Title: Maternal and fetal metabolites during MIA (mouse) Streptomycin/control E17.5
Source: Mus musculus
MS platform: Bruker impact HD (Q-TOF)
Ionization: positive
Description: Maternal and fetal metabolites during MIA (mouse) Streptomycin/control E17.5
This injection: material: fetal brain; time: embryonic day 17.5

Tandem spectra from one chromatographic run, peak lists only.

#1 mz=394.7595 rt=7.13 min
86.0957 14
156.9962 11
163.0178 21
167.0314 11
174.9877 11
285.1797 16
303.1854 100
304.2110 12
313.2076 20
331.2142 60
349.1932 16
349.2433 12
366.1308 15
368.2011 13
372.7455 15
380.2447 11
381.7540 41
382.2565 21
382.7652 18
385.3234 13
391.2224 12
392.7829 12

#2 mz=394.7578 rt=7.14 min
145.0008 13
163.0159 24
184.0780 24
198.9719 13
211.1417 15
267.1636 15
303.1830 57
313.1978 26
331.1233 11
331.2132 83
332.2224 16
333.2376 11
339.2162 11
372.2091 11
372.7556 18
373.1889 13
373.2483 25
381.7489 100
382.2579 32
386.7729 22
390.7544 22
392.7847 16

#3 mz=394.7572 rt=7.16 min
100.9989 14
125.0019 25
143.0092 20
163.0185 19
220.9574 15
238.1543 14
264.2863 13
285.1720 16
303.1865 76
304.1870 14
313.2036 36
321.2020 23
331.2156 100
332.2198 39
339.0844 16
349.2357 21
372.7432 41
381.7520 71
382.2585 25
386.2601 14
391.2637 13
393.2569 24

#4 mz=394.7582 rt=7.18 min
86.0932 15
96.0916 13
216.9773 11
285.1725 15
296.1816 12
303.1853 89
304.1876 19
313.2091 38
315.2044 15
316.2547 11
321.2055 18
331.2204 100
332.2196 33
372.7454 18
373.1479 13
373.2466 17
381.7517 37
382.2634 39
382.7589 14
386.7617 16
390.7603 19
393.1953 13

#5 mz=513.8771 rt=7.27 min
125.0056 9
184.0713 11
239.2353 39
240.2428 11
257.2488 43
303.1861 10
311.1885 42
313.2056 15
329.1641 9
329.2013 19
331.2197 48
332.2249 18
385.7554 100
386.2564 40
394.7619 70
395.2679 25
395.7735 12
406.2686 15
476.3134 48
477.3260 10
478.3276 20
481.3159 9

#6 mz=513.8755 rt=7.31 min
83.0876 13
239.2353 51
240.2413 14
257.2493 29
258.2526 22
303.1833 24
311.1895 64
313.2085 41
329.1986 42
331.2207 54
332.2227 22
339.2277 18
357.2354 27
385.7527 88
386.2596 42
387.2525 17
394.7614 100
395.7661 25
450.2955 26
476.3209 53
477.3181 29
478.3214 62

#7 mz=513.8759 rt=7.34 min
239.2369 20
257.2475 35
303.2044 16
311.1960 39
312.1933 22
313.1963 20
329.2063 22
331.2174 58
332.2133 14
339.2206 21
349.2294 15
385.7585 100
386.2600 41
386.7567 14
394.7607 91
395.2675 60
395.7343 15
395.7701 24
476.3196 56
477.3245 18
478.3258 43
479.3286 25

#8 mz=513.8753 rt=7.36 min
239.2339 12
257.2470 14
293.1891 8
311.1615 9
311.1930 49
312.1912 9
313.2034 23
329.2065 16
331.2189 67
332.2230 9
339.2258 15
385.7595 100
386.2546 30
386.7658 12
394.7620 60
395.2633 39
450.2952 10
476.3142 46
477.3231 10
478.3250 32
501.1650 9
504.3432 10

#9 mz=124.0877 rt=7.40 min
123.0335 5
123.0562 100
123.0840 5
123.9746 6
124.0399 12
124.0606 22
124.0881 20

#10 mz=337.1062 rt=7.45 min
135.0039 12
204.8805 11
276.2747 15
284.0526 11
313.1885 7
322.8734 13
331.2133 30
335.1854 17
337.1048 100

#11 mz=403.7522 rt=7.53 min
158.0382 43
175.0886 37
181.0312 32
192.1081 36
206.9238 37
267.1673 38
311.1862 100
329.2010 57
331.2080 92
332.2164 54
339.2157 37
343.2093 97
344.1954 56
349.2276 53
361.2061 34
374.1669 33
385.7343 45
386.2578 63
386.7632 63
394.7572 92
401.3284 34
403.7557 41

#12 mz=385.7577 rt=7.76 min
95.0901 10
115.9786 12
135.1124 9
163.0173 24
179.1834 10
181.0266 12
204.0754 9
216.9805 18
225.0459 10
229.1607 12
258.0431 8
303.1755 15
311.1891 64
313.2109 21
329.2032 37
330.2115 11
331.2158 100
332.2204 10
338.3443 14
339.2191 16
382.2050 10
383.3260 13

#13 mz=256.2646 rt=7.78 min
126.1345 3
153.1557 5
180.0333 6
184.9825 5
198.1240 5
219.1595 2
235.8934 3
239.2143 8
256.2661 100

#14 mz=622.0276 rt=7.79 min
124.9979 5
138.0560 10
155.0181 5
208.9248 8
232.9281 6
241.9490 10
286.3123 5
295.1847 6
311.9569 6
331.9568 11
347.9725 6
371.9789 5
372.9178 7
413.9211 5
455.9784 6
457.9757 10
460.7318 7
479.3421 9
530.8087 7
559.7199 6
619.3757 12
622.0298 100

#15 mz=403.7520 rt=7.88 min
84.0477 37
120.9835 21
143.9377 17
145.1057 18
163.0167 33
169.0514 21
205.1103 19
282.1094 23
303.1846 23
305.1358 17
311.1916 41
313.2055 58
329.1993 30
329.2261 31
330.2050 21
331.2149 100
335.2000 19
343.1924 18
385.7504 67
394.7623 51
395.2672 30
401.2990 20

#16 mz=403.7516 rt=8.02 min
95.0847 24
97.0614 27
121.1004 22
184.0740 46
189.0105 29
239.2471 22
240.1092 25
265.2060 25
267.1394 21
295.2036 28
311.1861 100
313.1871 24
329.2046 32
331.2039 33
332.2168 23
336.1684 22
383.3372 23
385.7610 39
385.9539 25
386.2227 31
394.7609 70
395.2654 21

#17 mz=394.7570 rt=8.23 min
86.0947 60
124.9995 47
131.0014 47
142.9834 88
174.9892 100
181.0227 58
217.0382 47
219.2164 58
233.1116 47
258.1198 53
277.0296 45
281.1761 47
303.1809 63
331.2213 58
346.1796 63
349.1884 72
349.2209 45
368.2032 47
369.1895 95
382.7512 62
385.7640 60
390.7696 63

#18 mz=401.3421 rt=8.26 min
86.0973 10
87.0985 5
95.0827 5
136.9297 5
159.1159 5
161.0985 7
163.0167 9
173.0951 5
191.0013 5
292.1541 5
322.2099 5
323.0139 8
329.1934 8
339.2268 26
354.3316 6
357.2354 17
358.2327 5
361.2587 5
365.3265 10
383.3463 7
399.7686 8
401.3417 100

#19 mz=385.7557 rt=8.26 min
86.0991 34
115.0573 11
179.1846 16
247.9691 16
269.2301 14
293.1885 11
298.9024 12
303.1860 21
311.1900 100
313.2096 35
314.1818 12
329.1350 12
329.1981 31
331.2182 51
332.1845 12
338.3449 27
339.3448 15
370.2834 14
383.3288 12
383.4143 13
383.4386 16
385.7561 25

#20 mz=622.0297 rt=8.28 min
86.0973 4
115.0710 3
147.9961 3
210.9345 4
224.0014 3
245.9418 5
274.0923 3
274.9268 4
302.0694 4
326.8694 3
351.9359 4
373.9546 4
391.9731 3
392.0882 4
456.0002 4
519.1582 4
540.0170 5
570.3407 3
570.5587 3
576.9485 3
619.3667 10
622.0280 100

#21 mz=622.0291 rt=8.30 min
126.0546 6
133.1019 5
184.0761 13
233.1813 6
247.9336 10
274.0988 6
331.9470 7
339.2894 6
381.2087 5
386.7571 8
412.2121 5
415.9727 7
419.2972 6
478.3209 6
538.8210 6
540.0150 19
558.0199 10
558.8962 6
581.9837 6
605.2294 5
619.3620 10
622.0316 100

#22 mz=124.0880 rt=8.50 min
86.6366 61
124.0862 100

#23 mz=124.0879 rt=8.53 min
81.0507 17
84.9608 18
103.9567 16
115.9613 29
124.0878 100

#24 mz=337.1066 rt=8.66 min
217.0402 5
296.1596 4
298.3125 100
299.3191 16
305.1981 5
337.1015 64

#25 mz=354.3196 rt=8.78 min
75.0277 14
77.0043 8
92.9450 8
95.0103 9
111.1210 8
117.0745 15
128.1031 14
140.0679 7
149.1005 7
175.1340 8
177.1697 9
215.1510 6
253.1463 8
292.8683 8
307.2705 11
313.9136 6
314.2951 7
318.2295 9
331.3038 100
332.3074 7
352.3488 7
354.3201 67

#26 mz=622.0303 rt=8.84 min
87.0360 8
176.1370 5
194.0924 6
212.9192 10
218.1399 5
227.9311 6
254.9353 6
282.2846 5
309.9481 5
311.2208 8
351.9616 11
367.2429 7
380.3344 5
388.1279 5
393.9738 6
494.0151 6
540.0043 8
542.0118 5
565.5653 6
597.8196 5
620.3810 6
622.0298 100

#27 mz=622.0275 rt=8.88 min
87.0472 4
117.0829 9
175.0812 5
188.9811 4
221.9452 5
245.9384 10
248.9795 6
251.1534 4
262.9429 4
289.8617 4
331.9590 5
351.9757 4
393.9339 5
393.9793 4
415.9694 11
455.9809 6
540.0058 8
572.4728 4
575.4683 5
619.3330 6
619.3814 12
622.0308 100

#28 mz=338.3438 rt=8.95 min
82.1041 6
83.0840 9
86.0594 6
109.1038 8
111.0809 9
125.1368 9
128.1105 14
135.1145 5
137.1312 5
142.1196 9
167.1445 8
184.0732 7
195.2162 8
198.1853 5
231.1254 7
253.2585 6
254.2850 19
255.2909 9
304.3144 5
318.2976 9
321.3107 5
338.3412 100

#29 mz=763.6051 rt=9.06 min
184.0749 100
185.0779 10
759.5734 6
760.5830 41
761.5884 15

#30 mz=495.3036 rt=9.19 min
81.0709 1
93.0712 1
135.1123 2
162.9035 2
184.0748 1
247.0708 1
255.2281 2
266.8914 2
267.2715 1
327.2795 1
359.9262 2
363.1698 1
415.1992 2
418.2630 1
436.2336 2
447.7543 2
450.7224 2
457.3159 2
463.7491 2
475.0315 1
493.2504 2
495.3004 100

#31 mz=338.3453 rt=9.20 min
83.0866 17
86.0570 11
96.0419 18
96.0815 12
156.1362 10
170.1564 20
172.9903 18
174.9762 11
184.0737 11
197.1879 12
224.2097 15
268.2650 13
282.2646 14
291.1938 8
303.3055 10
321.2915 11
338.3465 100

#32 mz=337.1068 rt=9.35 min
83.0852 7
190.9033 7
203.0222 6
220.8798 6
241.1245 7
335.2221 18
337.1062 100

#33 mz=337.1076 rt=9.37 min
145.0738 14
179.1778 13
196.8625 7
238.8877 7
268.1422 10
293.1753 7
294.3073 6
335.2116 7
337.1066 100

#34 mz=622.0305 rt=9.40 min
115.0754 4
185.9452 6
210.9110 4
218.0473 6
219.0151 6
245.9485 4
246.9308 4
262.9325 4
265.9564 4
287.9474 6
289.9473 4
349.9768 7
411.9877 4
457.9888 5
464.0881 5
476.0156 4
477.9744 4
540.0176 5
619.3667 13
619.4244 6
620.3544 5
622.0320 100

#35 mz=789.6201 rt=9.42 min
125.0000 4
184.0745 100
185.0756 7
786.5982 18
787.6041 6
789.6168 8

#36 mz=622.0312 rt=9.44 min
117.0922 7
125.9922 4
176.1379 4
178.1102 3
185.1185 5
287.9551 3
309.9480 5
312.9324 3
317.1723 4
378.1949 4
401.7112 4
424.7448 3
455.9968 5
477.9931 6
505.3508 4
526.9480 5
540.0099 10
558.0260 10
619.3680 10
619.5432 5
620.3486 4
622.0298 100

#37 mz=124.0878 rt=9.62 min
116.9592 3
124.0873 100

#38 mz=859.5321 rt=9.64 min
120.9638 9
129.0680 8
133.1021 9
175.1552 7
184.0759 48
208.0004 78
264.2723 36
305.9823 9
313.2803 25
314.2775 14
520.5116 29
538.5242 8
599.5005 100
600.5060 43
601.5127 16
651.5322 21
673.5184 19
674.5115 8
677.5510 14
856.5880 8
857.5919 11
859.5314 35

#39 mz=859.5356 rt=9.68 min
184.0769 37
207.9996 46
253.2701 9
264.2708 67
265.2772 11
282.2798 8
313.2802 19
502.4968 8
520.5144 32
521.5256 14
538.5244 14
599.4993 100
600.5061 29
601.5120 13
651.5410 11
673.5139 17
677.5472 7
844.6169 10
845.6127 8
856.5912 8
857.5991 7
859.5267 11

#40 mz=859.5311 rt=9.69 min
133.1005 6
184.0746 39
208.0000 46
264.2703 84
265.2733 10
268.0070 7
284.0026 8
313.2757 24
502.4997 10
503.4981 8
520.5095 33
538.5182 20
599.4041 7
599.5050 100
600.5056 36
651.5396 17
673.5173 9
674.5185 6
844.6156 19
856.4840 6
856.5859 11
859.5276 21

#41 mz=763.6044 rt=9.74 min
125.0005 4
184.0747 100
185.0788 6
621.4883 6
760.5826 20
761.5887 9
763.6055 10

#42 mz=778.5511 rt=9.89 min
184.0747 100
185.0779 6
415.3225 9
778.5598 20

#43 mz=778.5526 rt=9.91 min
184.0744 100
185.0768 5
637.5565 5
778.5455 29

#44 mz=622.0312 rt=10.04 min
135.8657 5
160.1113 4
161.1234 5
163.9455 4
165.1019 6
175.1336 4
244.9153 5
245.9296 6
247.9428 5
252.9293 4
256.1145 5
285.2448 5
309.9644 4
393.9678 9
415.9743 5
478.9866 5
515.3173 4
519.1506 4
540.0040 15
619.3730 25
620.3619 7
622.0247 100

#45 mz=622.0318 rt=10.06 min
87.0447 16
117.0912 7
174.9891 7
175.1304 10
245.9437 15
264.2600 6
279.2812 7
287.9786 7
289.9382 6
292.9222 8
331.9608 9
334.8423 6
334.9281 10
351.9599 11
357.9245 7
538.8279 6
601.4532 6
619.3616 20
619.4312 7
620.3292 10
620.3698 8
622.0321 100

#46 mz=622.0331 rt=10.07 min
96.0362 5
119.0519 6
143.0324 4
242.1356 5
245.9414 6
247.9364 5
287.9471 9
303.1358 5
332.9355 5
351.9570 5
373.9557 6
375.3453 8
407.2938 5
476.0040 4
540.0056 7
558.0116 7
618.4191 8
619.1329 5
619.2564 5
619.3674 20
620.3677 10
622.0297 100

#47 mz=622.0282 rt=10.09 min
182.9658 7
183.2119 4
183.9538 5
185.9503 5
208.9111 4
226.9789 5
242.2833 4
245.9414 4
267.9402 5
289.9444 4
295.0966 6
332.0030 4
393.9771 8
477.9923 5
539.9982 7
558.0355 4
619.3190 7
619.3682 21
619.5416 4
620.3634 13
620.4524 6
622.0319 100

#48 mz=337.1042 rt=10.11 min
100.0795 5
126.9716 9
156.1362 10
217.1634 11
235.1513 9
277.2864 7
281.8078 5
282.9694 5
284.7057 5
295.1712 7
309.1986 7
335.1483 6
335.2251 9
337.1062 100

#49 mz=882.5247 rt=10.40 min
86.0988 12
117.0730 13
119.0891 19
145.1039 27
161.1360 11
184.0756 78
269.2307 14
283.0264 12
305.9836 20
339.2912 32
341.3145 12
625.5175 86
626.5249 20
627.5352 82
697.4498 13
697.5208 100
698.5161 42
878.5040 9
879.5223 10
880.4924 11
880.5861 11
882.5153 42

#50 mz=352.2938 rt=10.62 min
124.9988 6
170.0185 5
184.0758 100
256.2706 5
264.2704 54
265.2699 13
305.2526 4
343.2885 11
343.7855 10
344.2628 5

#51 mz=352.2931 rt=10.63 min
111.1212 5
184.0741 100
250.9925 6
256.2632 5
257.2733 5
264.2386 7
264.2699 47
265.2757 11
310.3559 4
322.2242 4
343.2791 12

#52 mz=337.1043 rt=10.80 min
127.0930 61
135.0919 51
254.2475 19
304.3064 36
318.1384 34
330.9756 27
335.0005 34
335.2166 100

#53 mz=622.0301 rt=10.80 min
87.0423 5
117.0753 5
130.1446 6
184.0725 6
203.1904 6
212.9134 5
232.1158 5
232.9328 7
264.9319 5
293.2163 5
377.0571 5
456.9915 5
478.0003 6
505.2305 5
573.3541 10
574.3694 6
593.6555 6
619.0509 6
619.3652 34
619.5854 7
620.3642 11
622.0322 100

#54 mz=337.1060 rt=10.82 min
125.0984 12
179.1882 12
191.8552 6
209.0252 7
256.0778 11
279.2176 10
289.8547 6
326.9110 5
335.1884 11
337.1046 100

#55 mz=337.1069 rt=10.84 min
145.9110 11
207.0665 6
277.2122 5
291.1449 8
335.2145 21
337.1082 100

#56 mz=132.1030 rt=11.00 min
78.9978 14
86.0962 75
87.0945 13
96.9957 15
97.0088 46
101.0047 12
107.0123 11
109.0199 12
110.0133 13
111.0215 9
115.9625 15
117.9621 8
121.0271 10
121.9729 13
122.9698 7
132.1044 100

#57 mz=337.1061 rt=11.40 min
95.0907 10
142.9809 7
189.0005 7
221.0710 11
277.1875 8
280.0995 11
308.8972 8
319.2820 12
335.1772 10
335.2213 12
335.2499 13
337.1062 100

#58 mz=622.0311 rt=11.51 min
87.0422 7
117.0887 15
215.1389 8
245.9247 9
267.9452 7
274.9288 10
309.9503 7
371.2390 9
373.9671 8
409.2856 7
411.3846 10
413.9537 8
468.3440 13
475.9938 7
515.3235 9
539.9960 15
573.3580 12
584.8776 8
619.3715 69
619.4505 12
620.3614 28
622.0219 100

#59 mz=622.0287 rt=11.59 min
140.0716 7
197.1211 6
205.1159 5
206.1414 7
207.9814 8
267.1768 6
291.9396 5
351.9558 8
389.2423 5
393.9830 7
401.0645 6
524.8496 6
540.0090 9
557.9905 6
572.0547 6
573.3628 8
618.4209 6
618.7377 18
619.3661 51
619.7414 6
620.3691 33
622.0312 100

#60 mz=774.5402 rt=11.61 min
87.0412 11
146.9758 11
149.0993 9
184.0752 100
193.0223 9
195.0009 15
385.2709 29
386.2682 12
390.2740 11
478.3246 37
479.3280 12
504.3462 10
508.2832 13
577.5180 11
633.5243 12
635.5402 20
729.4841 15
760.5868 33
761.5750 23
771.5010 18
772.5292 51
774.5351 52

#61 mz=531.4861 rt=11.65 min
140.0702 3
185.0068 2
261.1709 2
387.7252 2
415.9770 2
484.0132 1
486.3950 2
507.7312 3
511.0121 2
528.4733 1
529.3339 3
529.4686 2
531.4905 100

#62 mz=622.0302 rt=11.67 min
74.9372 6
99.0800 6
125.9934 6
145.0845 6
185.9492 12
245.9397 5
250.9153 7
290.9294 5
343.2955 7
373.9752 8
434.0131 8
482.2281 7
515.3271 5
540.0114 11
541.0085 8
559.4377 6
573.3604 12
596.3248 8
619.3212 9
619.3680 81
620.3770 22
622.0287 100

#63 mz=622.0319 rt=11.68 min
87.0395 4
131.0738 6
139.0377 4
246.9176 4
247.9759 4
250.9085 4
252.1329 4
291.2091 5
331.9564 9
371.2391 4
371.9740 4
415.9893 5
445.2793 4
457.9455 4
515.3141 8
573.3610 14
619.3703 41
619.4235 13
619.7795 4
620.2749 4
620.3569 20
622.0316 100
